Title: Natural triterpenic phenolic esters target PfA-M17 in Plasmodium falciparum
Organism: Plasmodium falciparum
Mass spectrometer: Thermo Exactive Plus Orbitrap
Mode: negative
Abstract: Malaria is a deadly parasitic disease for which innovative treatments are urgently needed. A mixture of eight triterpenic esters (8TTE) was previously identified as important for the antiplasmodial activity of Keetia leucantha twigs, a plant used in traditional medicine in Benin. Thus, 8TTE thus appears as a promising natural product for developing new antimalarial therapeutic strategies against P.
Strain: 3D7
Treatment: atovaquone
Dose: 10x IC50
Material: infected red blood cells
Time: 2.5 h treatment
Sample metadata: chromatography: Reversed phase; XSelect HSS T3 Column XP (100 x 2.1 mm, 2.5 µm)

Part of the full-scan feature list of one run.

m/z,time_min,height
252.490,15.46,6.0e6
246.170,15.47,2.7e7
480.981,15.49,7.5e6
282.147,15.50,1.3e7
681.951,15.53,6.4e6
489.993,15.57,7.2e6
286.238,15.69,1.4e7
286.238,16.30,5.1e6
406.280,16.39,6.5e6
300.254,16.64,1.8e7
301.256,16.71,7.7e6
286.238,16.87,9.8e6
300.254,16.91,6.1e7
317.244,16.98,1.3e7
288.181,17.03,2.5e7
270.243,17.07,1.8e7
284.223,17.10,2.9e7
272.186,17.21,4.8e6
264.196,17.32,4.8e6
353.048,17.36,9.8e6
261.134,17.49,6.5e6
270.243,17.50,2.2e7
275.026,17.50,8.7e6
254.139,17.51,6.7e6
288.181,17.52,2.7e7
359.255,17.57,6.6e6
300.254,17.62,2.7e7
526.385,17.62,5.0e6
469.291,17.63,1.2e7
453.296,17.65,9.0e7
455.312,17.65,6.7e6
439.317,17.68,6.0e6
272.186,17.69,1.5e7
471.307,17.69,5.8e6
340.212,17.74,1.3e7
499.302,17.75,1.4e7
272.150,17.77,1.2e7
292.176,17.89,7.5e6
300.253,17.90,6.1e7
284.259,17.91,1.0e8
298.202,17.93,2.0e7
266.176,17.94,5.1e6
517.421,17.94,4.8e6
316.176,17.95,1.7e7
541.421,17.95,1.1e7
284.259,17.96,3.0e8
569.525,17.96,2.6e7
345.280,17.97,6.2e6
346.276,17.98,2.6e7
485.322,18.01,5.5e6
288.181,18.04,6.7e7
513.426,18.04,2.8e7
340.212,18.07,1.2e7
358.259,18.08,1.0e7
453.296,18.14,1.9e8
455.311,18.16,1.9e7
284.259,18.17,1.5e8
258.170,18.18,9.0e6
272.150,18.18,8.1e6
258.134,18.20,9.0e6
300.217,18.27,1.7e7
274.202,18.27,8.8e6
469.328,18.27,5.8e6
296.186,18.28,2.4e7
270.171,18.30,1.0e8
264.197,18.30,2.6e7
495.416,18.30,7.3e6
300.254,18.31,9.8e6
301.176,18.33,6.1e6
282.171,18.36,6.0e6
453.297,18.42,9.1e6
298.202,18.44,1.0e8
525.354,18.44,4.9e6
597.411,18.45,8.5e6
286.166,18.45,9.8e6
268.191,18.45,5.4e6
258.170,18.49,8.0e6
268.155,18.50,5.4e6
343.259,18.53,6.6e6
509.359,18.56,1.4e7
256.155,18.56,5.3e6
282.207,18.57,5.0e7
342.228,18.57,3.2e7
280.191,18.59,2.5e7
302.197,18.60,9.5e6
372.275,18.65,2.6e7
284.223,18.66,2.0e7
342.301,18.67,1.3e7
307.195,18.67,6.7e6
254.176,18.67,5.7e6
367.296,18.67,4.8e6
272.186,18.68,2.2e7
473.323,18.69,7.1e6
306.191,18.71,6.8e7
487.338,18.72,1.7e7
543.364,18.74,8.3e6
296.186,18.75,1.0e8
338.197,18.75,9.5e6
278.176,18.75,9.4e6
593.380,18.75,5.9e6
